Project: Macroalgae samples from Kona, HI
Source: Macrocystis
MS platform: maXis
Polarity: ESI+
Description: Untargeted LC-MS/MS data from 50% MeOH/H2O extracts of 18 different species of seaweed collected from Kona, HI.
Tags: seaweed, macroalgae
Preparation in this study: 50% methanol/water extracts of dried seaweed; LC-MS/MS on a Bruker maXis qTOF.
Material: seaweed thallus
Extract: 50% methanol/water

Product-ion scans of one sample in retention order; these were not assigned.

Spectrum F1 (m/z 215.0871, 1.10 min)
187.0614:4 186.0621:10 178.0556:8 168.0513:6 165.0481:8 160.0454:35 152.0577:10 151.0621:11 150.0610:78 149.0301:8 147.0371:8 142.0349:18 134.0481:9 133.0516:16 132.0499:100 131.0190:7 116.0375:9 115.0411:9 114.0401:72 112.0394:4 98.0450:25 96.0298:10

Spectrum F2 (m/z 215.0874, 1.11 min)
186.0611:7 178.0559:10 165.0479:8 160.0452:36 152.0591:8 151.0626:10 150.0610:66 147.0372:7 142.0344:15 134.0487:12 133.0525:13 132.0504:100 129.0280:4 116.0378:8 115.0404:8 114.0401:67 98.0453:27

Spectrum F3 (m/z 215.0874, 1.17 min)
178.0552:9 165.0490:9 162.0403:6 161.0462:7 160.0441:49 152.0581:11 151.0625:13 150.0606:62 147.0364:10 142.0346:32 134.0496:12 133.0513:19 132.0500:100 129.9950:10 129.0263:7 116.0381:6 115.0412:8 114.0398:71 100.0412:4 99.0469:5 98.0452:41 84.9608:6

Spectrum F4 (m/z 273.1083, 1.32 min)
230.0924:9 228.1160:17 226.0997:12 213.0697:13 211.0738:6 186.1045:9 184.0889:5 171.0737:7 170.0847:9 169.0794:92 156.0703:17 154.0555:66 153.0471:36 142.0513:10 141.0476:51 124.0941:6 123.0914:100

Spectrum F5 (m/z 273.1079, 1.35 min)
230.0928:10 228.1162:7 226.1007:9 213.0705:24 186.1037:9 185.0734:6 176.9325:5 171.0742:8 170.0818:7 169.0788:94 162.9923:5 162.1038:7 156.0523:5 155.0600:8 154.0549:61 153.0480:31 142.0511:16 141.0475:70 139.0309:6 133.0348:5 124.0963:9 123.0916:100

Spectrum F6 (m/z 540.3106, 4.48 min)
499.3362:9 498.3365:46 497.3237:18 496.3185:57 495.3044:8 494.3063:27 478.3051:5 435.2311:6 421.2527:6 419.2312:9 321.1612:4 230.0942:5 186.1045:27 185.0972:100 145.0426:12 127.0319:39

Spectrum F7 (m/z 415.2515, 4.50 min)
237.1091:22 220.1027:14 219.0984:100 131.0843:5 129.0691:5

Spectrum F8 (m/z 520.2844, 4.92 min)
517.2971:9 479.3126:5 478.3070:30 477.2961:36 476.2932:100 463.2205:4 420.2333:4 419.2317:16 418.2233:16 417.2207:52 253.0976:6 207.0978:7 186.1018:6 185.0983:62 184.0863:5 163.1131:4 145.0439:38 136.0645:5 127.0312:28

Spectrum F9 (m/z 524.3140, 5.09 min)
506.3186:6 482.3337:7 481.3276:33 480.3260:100 479.3110:14 478.3104:45 422.2559:9 421.2512:32 420.2433:14 419.2357:48 309.1629:5 295.2246:6 277.2171:8 237.1100:7 236.1506:9 209.1125:8 186.1033:11 185.0970:28 184.0732:6 145.0427:44 127.0322:29 126.0238:5

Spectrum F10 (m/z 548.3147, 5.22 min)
546.3517:5 545.3388:8 506.3317:12 505.3288:30 504.3266:100 503.3109:18 502.3105:61 461.2515:6 447.2505:6 446.2522:15 445.2522:46 444.2392:12 443.2371:57 429.2624:6 253.0997:7 207.0945:6 186.1040:11 185.0984:28 184.0737:24 145.0427:37 127.0322:21 104.1077:6

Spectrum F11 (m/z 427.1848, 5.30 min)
427.1833:15 425.2442:8 425.1649:4 393.2168:6 392.2120:31 391.2086:100 389.1920:7 373.1983:8 277.1047:15 263.0860:4 184.0726:5

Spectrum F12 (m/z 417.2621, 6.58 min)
417.2612:100 415.2700:6 383.2167:5 381.2007:17 267.0980:7 119.0866:20
